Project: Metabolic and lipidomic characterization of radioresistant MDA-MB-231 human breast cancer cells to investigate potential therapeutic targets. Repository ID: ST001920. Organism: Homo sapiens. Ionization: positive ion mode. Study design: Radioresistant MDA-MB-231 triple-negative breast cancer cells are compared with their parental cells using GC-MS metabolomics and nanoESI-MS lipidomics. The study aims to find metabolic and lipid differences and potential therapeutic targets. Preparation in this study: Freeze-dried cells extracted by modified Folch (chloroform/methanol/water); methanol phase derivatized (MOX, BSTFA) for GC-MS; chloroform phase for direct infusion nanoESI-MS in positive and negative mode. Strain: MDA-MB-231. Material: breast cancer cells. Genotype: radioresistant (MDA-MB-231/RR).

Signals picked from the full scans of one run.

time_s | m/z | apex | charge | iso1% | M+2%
96 | 522.4 | 1.6e4 | - | - | -
96 | 817.6 | 1.6e4 | - | - | -
96 | 585.2 | 2.4e4 | - | - | -
96 | 1009.4 | 2.1e4 | 1 | 95 | -
96 | 1009.0 | 2.0e4 | 1 | 98 | -
96 | 1168.3 | 2.0e4 | 1 | 47 | -
96 | 800.0 | 1.9e4 | - | - | -
96 | 784.3 | 1.8e4 | - | - | -
96 | 564.4 | 1.7e4 | - | - | -
97 | 761.0 | 1.8e4 | - | - | -
97 | 563.0 | 2.4e4 | - | - | -
97 | 595.4 | 2.3e4 | - | - | -
97 | 775.2 | 1.8e4 | - | - | -
98 | 594.2 | 3.1e4 | - | - | -
98 | 718.4 | 2.0e4 | 1 | 57 | -
98 | 798.1 | 1.8e4 | - | - | -
98 | 814.9 | 1.8e4 | - | - | -
98 | 680.0 | 1.7e4 | - | - | -
98 | 818.2 | 2.8e4 | - | - | -
98 | 804.6 | 2.7e4 | 1 | 46 | -
98 | 818.1 | 2.5e4 | - | - | -
98 | 720.6 | 2.4e4 | 1 | 52 | -
98 | 816.5 | 2.3e4 | 1 | 80 | -
98 | 611.4 | 2.2e4 | 1 | 60 | -
98 | 612.0 | 2.2e4 | - | - | -
98 | 595.3 | 2.1e4 | - | - | -
98 | 592.5 | 2.1e4 | - | - | -
98 | 578.4 | 2.1e4 | - | - | -
98 | 1010.0 | 2.1e4 | - | - | -
98 | 576.1 | 2.0e4 | - | - | -
98 | 805.3 | 2.0e4 | - | - | -
98 | 758.2 | 2.0e4 | - | - | -
98 | 625.1 | 2.0e4 | - | - | -
98 | 576.7 | 1.9e4 | - | - | -
98 | 685.2 | 1.9e4 | - | - | -
98 | 814.5 | 1.8e4 | - | - | -
98 | 576.3 | 1.8e4 | - | - | -
98 | 608.0 | 1.8e4 | - | - | -
98 | 833.8 | 1.8e4 | 1 | 73 | -
98 | 613.1 | 1.7e4 | 1 | 60 | -
98 | 762.4 | 1.7e4 | - | - | -
98 | 577.6 | 1.7e4 | - | - | -
98 | 822.4 | 1.7e4 | 1 | 50 | -
98 | 820.7 | 1.6e4 | 1 | 57 | -
98 | 1010.4 | 3.3e4 | - | - | -
98 | 611.0 | 3.2e4 | - | - | -
98 | 608.9 | 2.8e4 | - | - | -
98 | 732.2 | 2.8e4 | 1 | 65 | -
98 | 592.9 | 2.8e4 | - | - | -
98 | 563.2 | 2.7e4 | - | - | -
98 | 578.0 | 2.4e4 | - | - | -
98 | 594.0 | 2.3e4 | - | - | -
98 | 626.0 | 2.3e4 | - | - | -
98 | 784.7 | 2.3e4 | - | - | -
98 | 790.0 | 2.0e4 | 1 | 55 | -
98 | 612.7 | 2.0e4 | 1 | 52 | -
98 | 582.9 | 1.9e4 | - | - | -
98 | 824.6 | 1.9e4 | 1 | 69 | -
98 | 641.1 | 1.8e4 | - | - | -
98 | 703.6 | 1.8e4 | - | - | -
99 | 578.4 | 2.0e4 | - | - | -
99 | 785.9 | 2.3e4 | - | - | -
99 | 808.7 | 1.8e4 | 1 | 74 | -
100 | 804.4 | 3.0e4 | 1 | 67 | -
100 | 758.7 | 2.7e4 | - | - | -
100 | 609.4 | 2.3e4 | - | - | -
100 | 508.6 | 2.3e4 | - | - | -
100 | 817.2 | 2.1e4 | - | - | -
100 | 577.1 | 2.0e4 | - | - | -
100 | 532.4 | 2.0e4 | - | - | -
100 | 624.7 | 1.8e4 | - | - | -
100 | 564.3 | 1.8e4 | 1 | 55 | -
100 | 627.1 | 1.7e4 | - | - | -
100 | 896.0 | 1.7e4 | 1 | 74 | -
100 | 595.0 | 3.4e4 | 1 | 45 | -
100 | 819.8 | 3.3e4 | - | - | -
100 | 611.1 | 3.2e4 | - | - | -
100 | 758.5 | 3.2e4 | 1 | 60 | -
100 | 608.5 | 3.2e4 | - | - | -
100 | 818.4 | 3.0e4 | - | - | -
100 | 610.1 | 2.9e4 | - | - | -
100 | 1009.2 | 2.9e4 | 1 | 58 | -
100 | 592.9 | 2.8e4 | 1 | 56 | -
100 | 788.8 | 2.8e4 | 1 | 63 | -
100 | 609.0 | 2.6e4 | - | - | -
100 | 1009.4 | 2.5e4 | - | - | -
100 | 759.0 | 2.5e4 | - | - | -
100 | 578.9 | 2.3e4 | 1 | 51 | -
100 | 834.2 | 2.3e4 | 1 | 60 | -
100 | 563.3 | 2.3e4 | - | - | -
100 | 782.6 | 2.3e4 | - | - | -
100 | 799.8 | 2.2e4 | - | - | -
100 | 593.2 | 2.2e4 | - | - | -
100 | 609.7 | 2.1e4 | - | - | -
100 | 762.1 | 2.1e4 | - | - | -
100 | 810.5 | 2.0e4 | 1 | 57 | -
100 | 585.3 | 2.0e4 | 1 | 61 | -
100 | 825.0 | 2.0e4 | - | - | -
100 | 832.9 | 2.0e4 | - | - | -
100 | 606.8 | 1.9e4 | - | - | -
